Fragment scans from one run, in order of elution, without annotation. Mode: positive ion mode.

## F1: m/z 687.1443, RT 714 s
{"masses": [186.127, 351.231, 409.766, 438.296, 447.305, 467.312, 554.378, 685.444, 685.543, 687.142],
 "heights": [5, 5, 4, 8, 5, 6, 4, 92, 6, 100]}

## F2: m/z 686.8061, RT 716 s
{"masses": [380.753, 389.253, 438.290, 447.295, 496.329, 505.346, 615.506, 616.508, 679.469, 686.806],
 "heights": [6, 6, 7, 7, 5, 5, 4, 4, 7, 100]}

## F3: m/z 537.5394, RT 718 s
{"masses": [281.299, 282.282, 283.284, 299.308, 300.310, 537.540],
 "heights": [17, 100, 20, 24, 5, 4]}

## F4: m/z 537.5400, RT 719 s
{"masses": [281.298, 282.282, 283.285, 299.308, 300.310, 537.541],
 "heights": [16, 100, 22, 28, 5, 4]}

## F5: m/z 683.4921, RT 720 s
{"masses": [389.256, 409.272, 438.297, 447.294, 496.337, 505.336, 615.502, 616.506, 617.506, 679.453],
 "heights": [8, 12, 8, 7, 8, 9, 100, 38, 8, 7]}

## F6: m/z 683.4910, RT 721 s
{"masses": [157.104, 409.275, 438.287, 447.292, 467.317, 505.339, 615.500, 616.505, 617.504, 621.426],
 "heights": [11, 13, 11, 10, 9, 9, 100, 51, 10, 10]}

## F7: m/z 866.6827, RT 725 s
{"masses": [865.696, 866.560, 866.674],
 "heights": [2, 3, 100]}

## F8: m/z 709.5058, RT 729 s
{"masses": [641.364, 641.517, 642.520, 643.515, 706.158, 706.494, 706.816, 707.156, 707.500],
 "heights": [4, 100, 42, 10, 12, 29, 13, 10, 6]}

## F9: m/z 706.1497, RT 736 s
{"masses": [380.251, 409.272, 438.287, 467.310, 505.337, 563.382, 621.427, 641.521, 642.527, 706.152],
 "heights": [6, 7, 6, 6, 5, 6, 6, 11, 5, 100]}

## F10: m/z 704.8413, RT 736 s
{"masses": [117.092, 380.246, 389.256, 409.272, 438.291, 447.290, 496.336, 563.381, 641.513, 679.471],
 "heights": [41, 37, 41, 60, 92, 34, 38, 55, 100, 58]}

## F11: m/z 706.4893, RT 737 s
{"masses": [186.129, 380.248, 438.290, 447.297, 467.319, 496.334, 505.341, 621.422, 641.505, 706.489],
 "heights": [6, 6, 6, 7, 6, 7, 7, 7, 5, 100]}

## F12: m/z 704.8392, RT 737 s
{"masses": [117.092, 351.229, 409.267, 438.290, 438.800, 447.296, 467.315, 496.336, 505.346, 563.378],
 "heights": [82, 90, 81, 67, 58, 98, 59, 100, 54, 58]}

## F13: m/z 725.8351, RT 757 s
{"masses": [148.999, 467.307, 496.343, 563.374, 575.500, 576.510, 597.477, 679.461, 723.495, 725.835],
 "heights": [13, 6, 6, 5, 5, 5, 5, 5, 12, 100]}

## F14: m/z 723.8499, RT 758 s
{"masses": [148.998, 186.127, 389.253, 438.288, 447.296, 467.307, 467.814, 597.486, 679.465, 721.510],
 "heights": [100, 62, 61, 88, 80, 57, 58, 79, 54, 51]}

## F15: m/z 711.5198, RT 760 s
{"masses": [115.967, 643.530, 644.538, 645.475, 645.538],
 "heights": [4, 100, 53, 4, 16]}

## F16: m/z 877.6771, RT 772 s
{"masses": [877.674],
 "heights": [100]}

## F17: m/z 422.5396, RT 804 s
{"masses": [112.993, 131.001, 149.014, 167.019, 375.214],
 "heights": [30, 100, 81, 26, 21]}

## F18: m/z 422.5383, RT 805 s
{"masses": [112.993, 131.002, 149.010, 167.022, 375.223, 393.971, 413.969],
 "heights": [27, 100, 93, 61, 27, 24, 33]}

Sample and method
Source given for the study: food metagenome
Acquired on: maXis
Run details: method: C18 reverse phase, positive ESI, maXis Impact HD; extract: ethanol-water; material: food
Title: GFOP - Food - Plate1-26;28
